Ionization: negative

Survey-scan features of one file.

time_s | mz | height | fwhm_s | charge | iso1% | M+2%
225 | 775.177 | 6.1e1 | 3 | 1 | 41 | -
225 | 1085.298 | 1.3e2 | 2 | - | - | -
225 | 447.051 | 7.3e1 | 9 | - | - | -
225 | 1133.292 | 5.9e1 | 4 | - | - | -
227 | 532.974 | 1.9e2 | 2 | - | - | -
228 | 435.063 | 1.3e3 | 3 | - | - | -
228 | 436.054 | 1.3e3 | 3 | 1 | 18 | 9
228 | 450.051 | 7.8e2 | 4 | 1 | 19 | 21
228 | 922.040 | 9.5e1 | 2 | - | - | -
228 | 422.053 | 6.0e2 | 3 | 1 | 21 | 15
230 | 552.180 | 6.5e1 | 5 | - | - | -
230 | 205.043 | 1.1e3 | 3 | - | - | -
230 | 386.111 | 9.2e2 | 3 | - | - | -
230 | 223.056 | 8.5e2 | 4 | - | - | -
230 | 824.136 | 5.4e2 | 3 | 1 | 43 | -
230 | 530.032 | 3.9e2 | 4 | - | - | -
230 | 247.058 | 3.8e2 | 3 | - | - | -
230 | 190.023 | 2.6e2 | 4 | 1 | 14 | -
230 | 531.037 | 2.4e2 | 3 | - | - | -
230 | 871.155 | 2.4e2 | 4 | - | - | -
230 | 387.119 | 2.1e2 | 3 | - | - | -
230 | 206.053 | 2.0e2 | 3 | - | - | -
230 | 1210.263 | 1.9e2 | 3 | 1 | 80 | 41
230 | 164.046 | 1.7e2 | 3 | - | - | -
230 | 325.091 | 1.3e2 | 3 | - | - | -
230 | 501.081 | 7.4e1 | 3 | - | - | -
230 | 860.116 | 7.3e1 | 4 | - | - | -
230 | 473.093 | 6.7e1 | 3 | - | - | -
230 | 221.081 | 6.4e1 | 3 | - | - | -
230 | 295.082 | 6.2e1 | 3 | - | - | -
231 | 551.170 | 2.0e2 | 4 | - | - | -
231 | 265.070 | 1.7e2 | 3 | - | - | -
231 | 769.211 | 9.1e1 | 2 | - | - | -
231 | 509.977 | 8.4e1 | 4 | - | - | -
231 | 520.991 | 6.1e1 | 3 | - | - | -
233 | 468.148 | 1.3e2 | 4 | - | - | -
233 | 593.145 | 1.2e2 | 4 | - | - | -
233 | 431.191 | 1.2e2 | 3 | - | - | -
233 | 477.182 | 9.0e1 | 3 | - | - | -
233 | 233.066 | 9.6e1 | 3 | - | - | -
